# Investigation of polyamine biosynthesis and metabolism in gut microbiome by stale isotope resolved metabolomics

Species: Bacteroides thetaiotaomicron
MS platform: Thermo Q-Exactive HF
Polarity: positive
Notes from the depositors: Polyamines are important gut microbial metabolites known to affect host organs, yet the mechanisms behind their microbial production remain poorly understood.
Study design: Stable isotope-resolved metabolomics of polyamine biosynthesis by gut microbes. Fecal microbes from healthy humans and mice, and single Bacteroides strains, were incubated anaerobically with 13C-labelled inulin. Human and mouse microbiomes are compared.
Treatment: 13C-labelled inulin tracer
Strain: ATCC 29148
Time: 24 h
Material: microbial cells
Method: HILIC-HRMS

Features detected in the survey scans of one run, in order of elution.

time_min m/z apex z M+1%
0.56 116.107 5.5e5 - -
0.56 685.829 4.2e5 - -
0.57 486.865 2.9e6 - -
0.57 424.864 2.7e6 - -
0.57 548.865 2.4e6 - -
0.57 632.847 1.5e6 - -
0.57 101.079 1.1e6 - -
0.57 110.058 1.0e6 - -
0.57 716.829 8.6e5 1 16
0.57 590.856 7.6e5 - -
0.57 158.165 6.0e5 - -
0.57 559.856 5.7e5 - -
0.57 674.838 4.9e5 - -
0.57 643.838 4.3e5 - -
0.57 169.949 4.3e5 - -
0.57 475.874 3.8e5 - -
0.57 497.855 3.7e5 - -
0.57 297.921 3.2e5 - -
0.57 800.811 3.0e5 - -
0.58 208.938 9.4e5 - -
0.58 358.892 8.1e5 - -
0.58 552.810 5.1e5 - -
0.58 601.847 5.1e5 - -
0.58 579.865 2.9e5 - -
0.58 614.811 2.9e5 - -
0.58 663.847 2.8e5 - -
0.58 581.838 2.8e5 - -
0.58 224.128 2.9e5 - -
0.59 517.865 4.9e5 - -
0.59 455.864 3.2e5 - -
0.61 539.846 3.6e5 - -
0.61 676.811 3.4e5 - -
0.62 464.883 3.1e6 - -
0.62 380.875 2.4e6 - -
0.62 654.829 7.8e5 - -
0.62 592.828 5.3e5 - -
0.62 621.856 2.8e5 - -
0.62 86.084 2.8e5 - -
0.63 526.883 2.8e6 1 10
0.63 358.918 1.9e6 - -
0.63 446.846 1.8e6 - -
0.63 274.936 1.6e6 - -
0.63 106.972 1.5e6 - -
0.63 508.847 1.0e6 - -
0.63 610.865 8.7e5 - -
0.63 442.901 8.1e5 - -
0.63 486.839 6.8e5 - -
0.63 89.108 5.5e5 - -
0.63 530.828 4.7e5 - -
0.63 694.847 4.2e5 - -
0.63 738.811 3.0e5 - -
0.63 236.922 2.6e5 - -
0.63 170.950 2.8e5 - -
0.65 103.131 6.3e5 - -
0.65 304.876 2.7e5 - -
0.74 411.431 5.5e5 - -
0.77 130.159 2.7e6 - -
0.78 208.191 3.4e5 1 17
0.79 118.086 2.0e6 - -
0.81 74.097 2.4e6 - -
0.82 87.092 1.4e6 - -
0.84 132.102 7.7e5 - -
0.84 112.088 3.6e5 - -
0.85 118.086 2.2e6 - -
0.86 87.092 1.2e6 - -
0.86 101.080 6.8e5 - -
0.88 132.102 6.8e5 - -
0.89 103.131 9.2e5 - -
0.90 107.071 3.2e5 - -
0.92 101.079 7.1e5 - -
0.94 118.086 2.3e6 - -
0.94 115.123 6.9e5 - -
0.94 104.071 3.2e5 - -
0.97 60.045 3.9e5 - -
0.97 62.982 1.5e6 - -
0.97 74.097 1.4e6 - -
0.98 103.131 9.7e5 - -
0.98 115.123 6.2e5 - -
1.00 118.086 2.3e6 - -
1.02 104.071 3.5e5 - -
1.02 74.097 1.3e6 - -
1.02 101.079 7.0e5 - -
1.02 385.405 6.4e5 - -
1.02 396.394 3.7e5 - -
1.03 118.086 2.4e6 - -
1.03 284.197 3.6e5 - -
1.04 112.087 2.8e5 - -
1.05 131.118 7.7e5 - -
1.05 132.102 5.9e5 - -
1.05 89.080 4.3e5 - -
1.06 74.097 1.3e6 - -
1.09 113.108 1.0e6 - -
1.09 74.097 1.2e6 - -
1.11 381.384 9.3e5 - -
1.12 103.131 9.9e5 - -
1.17 130.159 3.1e6 - -
1.17 118.086 2.4e6 - -
1.17 101.079 6.5e5 - -
1.17 89.080 4.7e5 - -
1.17 59.061 1.1e6 - -
